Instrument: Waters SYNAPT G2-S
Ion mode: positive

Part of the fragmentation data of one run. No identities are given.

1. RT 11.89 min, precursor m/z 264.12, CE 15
79.0624;71 / 81.0781;84 / 91.0654;84 / 95.0955;54 / 105.0817;94 / 121.1158;56 / 133.1167;100 / 154.1408;68 / 156.9072;55 / 237.2251;49

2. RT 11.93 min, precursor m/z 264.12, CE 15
67.0625;80 / 79.0625;53 / 81.0795;51 / 95.0945;100 / 95.0989;34 / 105.0818;51 / 121.1155;35 / 161.1505;51 / 179.1470;34 / 181.1525;42

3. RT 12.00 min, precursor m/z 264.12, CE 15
95.0959;27 / 178.9849;100 / 179.0179;21 / 193.0034;22 / 205.0406;30 / 207.0553;26 / 222.9606;38 / 249.0200;20 / 250.9930;87 / 250.9989;23

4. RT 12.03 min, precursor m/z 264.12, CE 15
178.9843;88 / 191.0220;19 / 192.9996;24 / 205.0385;30 / 207.0186;35 / 222.9615;31 / 249.0144;58 / 250.0171;25 / 250.9946;100 / 251.9944;22

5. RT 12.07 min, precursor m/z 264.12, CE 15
67.0610;32 / 81.0796;38 / 95.0960;65 / 109.1133;43 / 178.9821;43 / 207.0533;30 / 222.9604;35 / 249.0152;58 / 250.9955;100 / 251.9954;26

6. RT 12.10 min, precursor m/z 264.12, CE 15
67.0613;89 / 81.0792;68 / 82.0746;38 / 95.0958;100 / 109.1107;31 / 109.1147;39 / 110.0745;31 / 166.1423;54 / 249.0158;59 / 250.9979;33

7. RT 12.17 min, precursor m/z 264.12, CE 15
79.0628;38 / 81.0791;58 / 83.0973;32 / 91.0644;47 / 93.0786;40 / 95.0968;100 / 103.0661;31 / 109.1130;39 / 147.1346;32 / 179.9830;32

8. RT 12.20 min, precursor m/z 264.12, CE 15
67.0608;100 / 81.0783;47 / 93.0787;55 / 94.0514;46 / 95.0966;84 / 114.0810;82 / 123.1296;66 / 135.1301;80 / 137.1140;47 / 248.0182;57

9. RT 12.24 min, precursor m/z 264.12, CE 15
95.0956;98 / 120.0932;100 / 123.1295;87 / 128.9445;62 / 138.1397;82 / 142.0955;77 / 161.1482;73 / 163.1639;77 / 183.0476;62 / 193.1540;79

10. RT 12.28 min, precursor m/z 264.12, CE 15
91.0648;82 / 96.0908;97 / 103.0179;72 / 109.1121;100 / 121.1148;65 / 145.0689;62 / 193.1445;65 / 196.1510;96 / 198.1009;78 / 209.1542;73

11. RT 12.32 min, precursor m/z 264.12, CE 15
79.0642;76 / 82.0740;70 / 95.0959;100 / 98.1074;56 / 122.0758;72 / 124.1326;54 / 131.1001;67 / 138.1394;55 / 178.1789;66 / 232.2456;75

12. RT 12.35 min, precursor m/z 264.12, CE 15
105.0834;81 / 119.1001;62 / 121.0891;60 / 156.9073;55 / 164.0942;80 / 179.1051;100 / 181.1519;66 / 194.0328;55 / 221.1439;58 / 225.0980;58
